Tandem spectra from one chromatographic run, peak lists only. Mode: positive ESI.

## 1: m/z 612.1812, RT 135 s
357.062 <999> 355.037 <553> 356.038 <373> 373.117 <75> 579.215 <65> 595.202 <62> 221.021 <45> 371.125 <44> 281.084 <42> 282.170 <28>
222.079 <23> 417.048 <23> 283.119 <22> 222.992 <21> 593.957 <18> 269.024 <18> 372.076 <18> 266.952 <16> 535.507 <13> 491.135 <13>

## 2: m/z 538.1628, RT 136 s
301.058 <999> 149.044 <781> 299.061 <753> 417.033 <707> 283.048 <561> 281.050 <508> 300.062 <368> 282.051 <242> 346.973 <240> 151.041 <228>
361.025 <190> 167.055 <188> 221.084 <123> 223.065 <121> 416.035 <121> 343.014 <110> 344.974 <97> 359.027 <93> 150.043 <86> 415.035 <84>
345.975 <80> 225.057 <60> 328.962 <59> 239.094 <57> 147.065 <51> 169.051 <46> 505.103 <44> 360.029 <43> 224.063 <40> 342.016 <39>
341.016 <38> 241.091 <33> 222.085 <27> 327.964 <22> 357.062 <21> 168.054 <21>

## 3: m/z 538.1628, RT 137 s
521.186 <999> 505.187 <383> 283.036 <103> 520.326 <87> 281.027 <81> 282.071 <55> 504.303 <17>

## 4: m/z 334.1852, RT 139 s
317.187 <999> 316.172 <498> 171.057 <283> 141.006 <251> 115.074 <249> 167.063 <238> 101.105 <219> 97.069 <203> 299.146 <195> 99.129 <168>
108.967 <166> 149.074 <165> 127.046 <150> 257.127 <135> 168.996 <135> 113.062 <122> 131.061 <117> 271.193 <112> 157.145 <105> 185.104 <92>
155.057 <90> 298.129 <74> 251.112 <72> 272.011 <72> 292.873 <69> 187.098 <69> 165.139 <67> 122.835 <64> 287.187 <63> 139.070 <62>
241.108 <60> 281.245 <57> 306.278 <52> 274.113 <51> 244.022 <48> 267.203 <47>

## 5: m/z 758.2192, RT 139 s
299.061 <999> 281.051 <579> 359.028 <578> 415.035 <546> 149.045 <490> 355.069 <472> 341.017 <355> 221.084 <339> 429.088 <314> 239.095 <209>
225.043 <200> 503.107 <118> 167.055 <108> 344.975 <102> 285.009 <77> 295.102 <76> 223.064 <38> 475.000 <36> 400.983 <36> 326.963 <32>
147.065 <29> 209.011 <19> 137.914 <18> 654.918 <18> 106.889 <16> 125.166 <16> 146.997 <16> 246.281 <16> 299.813 <15> 254.291 <15>
402.978 <15> 205.837 <14> 346.811 <13>

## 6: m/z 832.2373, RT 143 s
355.057 <999> 503.194 <169> 281.091 <154> 429.224 <109> 341.052 <96> 267.087 <94> 814.276 <66> 221.200 <56> 789.119 <47> 815.354 <40>
801.144 <36> 577.271 <36> 788.433 <34> 761.323 <33> 325.159 <28> 589.542 <22> 661.145 <18> 519.200 <17> 752.923 <17> 800.440 <17>
369.156 <16> 734.654 <15> 356.118 <15> 611.388 <13> 739.661 <13> 285.104 <13> 626.794 <12> 282.268 <11> 796.774 <11>

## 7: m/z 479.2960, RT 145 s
461.283 <999> 462.236 <362> 435.362 <224> 419.173 <174> 443.329 <169> 421.419 <160> 381.108 <141> 420.764 <102> 433.285 <101> 397.061 <97>
444.363 <95> 399.986 <92> 291.315 <80> 351.012 <78> 399.149 <75> 373.338 <70> 404.092 <65> 391.219 <64> 403.282 <59> 451.376 <59>
349.110 <55> 417.357 <51> 388.713 <50> 277.150 <49> 235.231 <47> 285.318 <46> 262.990 <45> 164.982 <43> 151.068 <43> 187.046 <43>
180.927 <43> 350.126 <43> 169.110 <42> 402.320 <40> 261.129 <39> 430.338 <38>

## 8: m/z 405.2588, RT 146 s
387.157 <999> 388.254 <650> 307.031 <616> 275.013 <377> 292.998 <320> 370.300 <189> 342.240 <180> 359.216 <159> 361.281 <133> 97.031 <115>
349.220 <114> 347.112 <111> 257.265 <110> 369.426 <110> 287.018 <91> 261.224 <86> 285.183 <85> 345.316 <76> 334.234 <71> 363.724 <69>
397.458 <64> 289.211 <54> 302.199 <54> 345.951 <52> 219.198 <51> 231.164 <51> 209.009 <48> 308.106 <46> 389.162 <44> 135.102 <39>
263.018 <39> 123.083 <39> 268.213 <39> 279.284 <37> 129.064 <36> 101.073 <36>

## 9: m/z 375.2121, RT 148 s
357.191 <999> 358.205 <391> 331.155 <304> 257.080 <128> 339.244 <121> 340.233 <95> 248.123 <92> 247.123 <83> 317.202 <82> 333.780 <81>
242.174 <79> 359.004 <78> 366.691 <71> 276.914 <66> 286.871 <62> 327.156 <60> 303.012 <57> 140.931 <49> 197.151 <47> 343.219 <44>
246.038 <43> 329.124 <42> 298.131 <39> 240.167 <38> 190.942 <37> 293.157 <37> 347.261 <36> 262.957 <36> 210.997 <36> 238.041 <36>
152.972 <35> 145.045 <34> 149.086 <34> 218.964 <33> 264.937 <32> 277.979 <31>

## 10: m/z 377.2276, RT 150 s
359.117 <999> 360.113 <438> 342.254 <265> 333.301 <235> 332.228 <219> 331.099 <176> 341.300 <152> 300.981 <142> 279.005 <106> 274.977 <94>
299.194 <90> 217.047 <89> 243.163 <71> 235.020 <69> 247.072 <69> 327.148 <66> 214.169 <59> 319.228 <58> 169.031 <51> 99.088 <51>
303.156 <51> 256.050 <49> 315.093 <48> 296.870 <45> 257.302 <45> 334.299 <42> 149.057 <42> 182.975 <42> 369.275 <41> 267.015 <40>
345.180 <38> 205.144 <37> 210.142 <37> 255.034 <37> 263.206 <36> 295.041 <36>

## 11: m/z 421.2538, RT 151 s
403.303 <999> 404.222 <423> 376.309 <208> 412.652 <156> 385.216 <131> 377.181 <117> 323.013 <113> 361.083 <88> 363.304 <74> 358.249 <70>
341.005 <69> 375.302 <67> 277.159 <65> 298.033 <65> 357.267 <62> 324.012 <62> 322.161 <61> 254.167 <56> 367.360 <56> 394.158 <52>
243.099 <51> 411.107 <51> 244.144 <46> 155.065 <45> 345.294 <44> 347.221 <44> 333.307 <43> 386.280 <43> 275.208 <42> 339.738 <41>
163.107 <41> 257.264 <41> 231.257 <41> 218.209 <41> 380.179 <40> 109.099 <40>

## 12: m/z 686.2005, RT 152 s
359.027 <999> 361.025 <922> 149.044 <838> 343.015 <508> 225.042 <504> 221.083 <494> 341.016 <487> 360.028 <400> 285.009 <370> 239.093 <302>
342.017 <279> 355.068 <264> 167.054 <245> 357.065 <244> 299.060 <244> 287.005 <233> 227.037 <193> 223.078 <179> 301.060 <159> 281.050 <149>
402.982 <144> 356.070 <123> 150.043 <120> 226.042 <117> 286.006 <117> 151.041 <109> 300.061 <107> 241.091 <105> 400.986 <99> 431.088 <88>
420.993 <87> 240.095 <81> 222.085 <80> 418.995 <79> 283.047 <75> 325.990 <70>

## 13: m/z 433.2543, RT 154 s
98.984 <999> 210.950 <164> 208.953 <126> 363.022 <21> 320.922 <19> 212.946 <18> 192.916 <16> 101.986 <15> 293.866 <15> 167.050 <15>
299.734 <14> 318.138 <14> 232.800 <14> 213.225 <14> 264.240 <13> 107.131 <13> 274.035 <13> 163.009 <12>

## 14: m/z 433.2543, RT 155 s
415.237 <999> 320.948 <942> 322.923 <820> 416.286 <811> 397.239 <199> 398.306 <181> 424.663 <169> 375.199 <148> 210.932 <143> 388.303 <139>
318.973 <113> 389.254 <90> 335.165 <89> 401.212 <87> 373.136 <79> 387.356 <68> 343.156 <66> 275.285 <65> 345.131 <64> 209.077 <63>
324.001 <58> 369.240 <58> 271.229 <52> 321.995 <51> 333.300 <47> 347.329 <42> 400.314 <41> 425.407 <41> 371.271 <40> 336.390 <39>
353.329 <38> 370.331 <38> 316.687 <38> 320.050 <37> 99.055 <36> 354.291 <36>

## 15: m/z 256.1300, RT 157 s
174.149 <999> 256.131 <291> 156.138 <158> 98.096 <28> 116.107 <20>

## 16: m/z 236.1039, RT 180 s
219.042 <999> 218.142 <131> 97.050 <109> 217.118 <56> 178.028 <40> 219.805 <27> 190.095 <23> 194.050 <18> 201.073 <17> 177.128 <15>
193.083 <13> 208.113 <13> 189.057 <11> 150.029 <11>

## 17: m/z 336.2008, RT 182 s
318.222 <999> 319.200 <756> 169.099 <302> 301.140 <239> 251.139 <211> 115.038 <201> 123.084 <178> 101.048 <163> 97.036 <136> 201.073 <134>
300.190 <93> 139.083 <84> 222.177 <82> 131.046 <80> 276.273 <80> 109.056 <68> 155.111 <61> 291.226 <59> 113.085 <58> 285.172 <58>
99.038 <57> 304.224 <51> 95.084 <51> 243.076 <46> 261.106 <45> 269.221 <45> 111.140 <44> 85.082 <44> 204.212 <43> 173.154 <42>
273.182 <42> 156.990 <40> 278.291 <40> 125.019 <36> 141.069 <36> 206.167 <35>

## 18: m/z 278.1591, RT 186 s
260.146 <999> 261.128 <400> 243.107 <353> 214.163 <222> 218.081 <216> 215.164 <214> 204.065 <185> 246.051 <185> 242.266 <145> 115.118 <122>
174.146 <110> 228.062 <108> 164.169 <105> 201.095 <99> 169.141 <97> 143.085 <88> 202.072 <84> 124.988 <80> 220.186 <70> 236.137 <63>
232.211 <60> 250.160 <57> 234.178 <52> 162.077 <48> 259.203 <45> 187.099 <44> 233.185 <44> 165.200 <41> 188.213 <41> 173.162 <39>
216.193 <39> 248.181 <35> 139.100 <35> 122.996 <32> 122.144 <31> 200.027 <31>

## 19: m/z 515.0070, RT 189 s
186.995 <999> 268.998 <556> 104.992 <360>

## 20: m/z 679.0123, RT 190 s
268.998 <999> 186.995 <435> 104.992 <112> 351.000 <16>

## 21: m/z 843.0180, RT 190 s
679.129 <999> 761.046 <420> 515.055 <306> 597.066 <92> 678.215 <85> 433.088 <20> 680.096 <18> 762.137 <11>

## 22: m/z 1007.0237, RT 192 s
843.016 <999> 925.199 <215> 679.070 <154> 760.949 <68> 843.759 <56> 515.074 <28> 597.053 <19> 924.359 <19> 841.177 <17>

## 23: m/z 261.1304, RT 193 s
243.257 <999> 244.155 <453> 179.106 <334> 229.039 <316> 215.197 <225> 225.240 <187> 225.988 <165> 232.277 <143> 169.123 <133> 159.127 <125>
200.981 <125> 156.168 <119> 192.118 <119> 203.073 <105> 217.030 <100> 132.070 <99> 109.119 <97> 170.213 <96> 213.976 <92> 213.182 <91>
139.113 <78> 123.157 <76> 231.200 <70> 147.047 <68> 212.114 <64> 184.164 <64> 110.099 <63> 187.191 <62> 172.153 <60> 173.110 <60>
233.800 <50> 167.101 <50> 168.129 <49> 216.207 <39> 151.109 <38> 92.084 <37>

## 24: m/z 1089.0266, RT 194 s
1071.768 <999> 1074.209 <531> 1072.746 <284> 1043.674 <203> 982.036 <130> 746.536 <123> 1007.189 <122> 1048.381 <121> 671.666 <106> 732.317 <105>
415.205 <102> 1070.435 <100> 1044.607 <95> 924.683 <94> 748.718 <86> 826.565 <85> 983.540 <82> 330.049 <79> 550.325 <76> 683.681 <76>
775.540 <76> 642.448 <72> 972.734 <72> 463.345 <71> 895.352 <68> 621.404 <67> 1024.206 <60> 771.425 <59> 897.549 <58> 505.214 <58>
877.568 <58> 755.427 <58> 827.768 <57> 1058.949 <55> 789.716 <55> 655.475 <54>

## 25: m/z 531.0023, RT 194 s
226.987 <999> 186.995 <340> 144.984 <284> 268.998 <208> 104.992 <179> 325.162 <52> 128.953 <51> 181.083 <42> 123.041 <39> 267.120 <38>
195.099 <37> 203.065 <35> 255.120 <35> 339.177 <29> 399.198 <29> 383.203 <27> 253.142 <26> 371.204 <22> 311.182 <21> 120.987 <21>
209.079 <21> 197.078 <21> 137.057 <21> 241.004 <20> 308.991 <19> 239.125 <19> 457.241 <19> 193.083 <19> 202.968 <14> 251.126 <14>
211.094 <14> 103.039 <13> 313.162 <12> 139.072 <11> 197.114 <11> 265.139 <10>

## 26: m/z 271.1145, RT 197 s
197.041 <999> 137.013 <436> 253.149 <250> 123.006 <120> 239.133 <113> 225.230 <86> 140.117 <82> 254.190 <76> 125.105 <71> 181.050 <67>
189.053 <61> 235.244 <56> 83.051 <53> 211.169 <48> 243.179 <41> 171.155 <37> 139.119 <37> 183.122 <37> 179.126 <32> 228.209 <26>
133.076 <25> 213.146 <25> 227.043 <23> 215.089 <22> 113.087 <20> 209.211 <19> 252.234 <19> 195.098 <18> 128.964 <17> 229.220 <17>
211.954 <17> 165.123 <16> 184.228 <16> 239.734 <15> 167.015 <15> 214.096 <15>

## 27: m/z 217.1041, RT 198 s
98.039 <999> 113.062 <699> 138.061 <689> 156.049 <650> 187.061 <645> 199.078 <592> 172.066 <501> 155.051 <452> 200.046 <230> 111.048 <158>
173.160 <102> 95.081 <93> 125.100 <78> 183.183 <73> 156.932 <59> 189.152 <57> 153.167 <55> 123.100 <54> 98.939 <38> 94.076 <37>
112.126 <36> 175.120 <34> 188.116 <30> 185.147 <29> 127.033 <29> 114.073 <27> 169.165 <24> 147.156 <24> 81.060 <22> 139.041 <17>
142.919 <17> 168.179 <17> 144.181 <17> 67.038 <15> 79.027 <13> 122.109 <13>

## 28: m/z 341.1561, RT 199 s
209.033 <999> 267.067 <935> 323.184 <683> 193.145 <347> 281.107 <261> 137.090 <261> 181.057 <175> 253.071 <132> 235.100 <116> 309.158 <115>
123.063 <114> 183.017 <102> 223.004 <91> 179.170 <81> 191.044 <79> 283.136 <75> 297.116 <69> 175.116 <57> 305.112 <55> 197.154 <52>
263.143 <52> 311.140 <45> 171.163 <44> 140.016 <44> 103.057 <43> 324.203 <43> 209.908 <41> 279.144 <41> 266.129 <38> 225.138 <37>
141.068 <37> 265.219 <34> 111.031 <33> 299.234 <32> 219.111 <32> 243.158 <31>

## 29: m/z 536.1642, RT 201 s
299.061 <999> 281.050 <634> 149.044 <532> 415.035 <467> 344.975 <194> 359.027 <155> 167.055 <135> 221.084 <114> 223.063 <104> 341.016 <95>
239.094 <60> 326.965 <56> 147.065 <43> 225.042 <42> 503.107 <29> 355.069 <27> 297.082 <14> 399.004 <11> 128.953 <11>

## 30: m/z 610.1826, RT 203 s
355.069 <999> 285.009 <268> 221.084 <252> 299.061 <211> 149.044 <166> 239.094 <155> 281.050 <135> 400.984 <106> 415.035 <101> 418.994 <71>
344.976 <43> 266.998 <42> 167.055 <37> 489.055 <24> 225.042 <21> 373.080 <19> 326.965 <13> 147.065 <12> 359.029 <11>

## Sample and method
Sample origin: Homo sapiens
Mass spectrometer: LTQ Orbitrap Velos
Study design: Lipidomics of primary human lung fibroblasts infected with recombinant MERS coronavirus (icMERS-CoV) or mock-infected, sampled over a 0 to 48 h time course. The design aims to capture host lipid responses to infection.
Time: 24 h
Method: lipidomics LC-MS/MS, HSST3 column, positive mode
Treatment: mock infection (control)
Material: primary lung fibroblasts
Title: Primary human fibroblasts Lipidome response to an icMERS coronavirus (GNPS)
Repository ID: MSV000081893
